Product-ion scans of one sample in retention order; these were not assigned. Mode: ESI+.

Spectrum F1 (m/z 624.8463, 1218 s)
```
[216.923, 94]
[226.951, 187]
[477.990, 51]
[540.010, 130]
[558.012, 59]
[622.028, 999]
[623.029, 196]
```

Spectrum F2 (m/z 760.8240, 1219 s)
```
[158.963, 41]
[216.923, 377]
[217.926, 42]
[218.919, 114]
[226.953, 999]
[352.901, 200]
[354.889, 70]
[362.928, 115]
[420.885, 95]
[430.906, 40]
```

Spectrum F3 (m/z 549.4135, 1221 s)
```
[182.169, 43]
[216.920, 104]
[226.954, 67]
[337.236, 103]
[365.258, 53]
[405.294, 212]
[433.319, 72]
[504.185, 49]
[547.350, 62]
[549.412, 999]
```

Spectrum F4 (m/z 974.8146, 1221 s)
```
[158.962, 89]
[226.951, 999]
[294.941, 147]
[362.929, 908]
[430.913, 973]
[431.926, 72]
[498.904, 284]
[566.891, 287]
[634.878, 133]
[702.870, 75]
```

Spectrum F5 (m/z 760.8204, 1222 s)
```
[158.965, 204]
[216.923, 434]
[218.919, 174]
[226.952, 999]
[352.895, 108]
[354.891, 88]
[362.927, 128]
[420.886, 151]
[422.886, 69]
[430.925, 57]
```

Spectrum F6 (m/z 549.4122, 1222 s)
```
[158.959, 45]
[216.926, 83]
[282.289, 63]
[282.317, 51]
[337.235, 49]
[365.257, 55]
[405.302, 152]
[433.328, 87]
[547.365, 65]
[549.413, 999]
```

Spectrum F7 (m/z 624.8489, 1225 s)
```
[216.923, 53]
[226.950, 100]
[477.991, 54]
[540.008, 119]
[558.020, 55]
[622.029, 999]
[623.031, 153]
```

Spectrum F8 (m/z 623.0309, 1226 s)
```
[216.924, 177]
[226.951, 239]
[393.970, 153]
[455.984, 156]
[475.996, 160]
[477.988, 214]
[540.004, 725]
[541.003, 144]
[558.008, 211]
[623.028, 999]
```

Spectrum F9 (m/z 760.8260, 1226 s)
```
[106.952, 82]
[158.961, 118]
[200.950, 91]
[216.923, 519]
[218.911, 72]
[226.952, 999]
[352.897, 281]
[362.934, 67]
[420.893, 174]
[430.915, 126]
```

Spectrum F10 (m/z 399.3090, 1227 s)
```
[113.091, 38]
[143.057, 39]
[152.867, 41]
[209.122, 37]
[291.176, 82]
[309.285, 45]
[336.235, 257]
[337.236, 111]
[338.227, 39]
[399.308, 999]
```

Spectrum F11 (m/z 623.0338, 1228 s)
```
[216.923, 149]
[226.953, 179]
[413.971, 131]
[455.987, 124]
[475.989, 214]
[477.990, 262]
[540.005, 885]
[541.008, 140]
[558.014, 149]
[623.031, 999]
```

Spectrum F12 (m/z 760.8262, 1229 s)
```
[140.065, 77]
[150.975, 72]
[158.965, 176]
[191.090, 104]
[216.923, 296]
[218.923, 132]
[226.954, 999]
[352.892, 425]
[420.894, 107]
[512.035, 68]
```

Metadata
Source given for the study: Colostethus panamansis
MS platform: maXis
Study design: Bacterial isolates cultured from the skin of Panamanian rocket frogs were extracted and profiled by LC-MS/MS to map metabolites onto a 3D frog model. Isolates come from dorsal and ventral body regions of four frogs. Controls include an R2A medium blank and pure compounds.
Setting: dorsal skin
Medium: R2A broth
Extract: ethyl acetate
Title: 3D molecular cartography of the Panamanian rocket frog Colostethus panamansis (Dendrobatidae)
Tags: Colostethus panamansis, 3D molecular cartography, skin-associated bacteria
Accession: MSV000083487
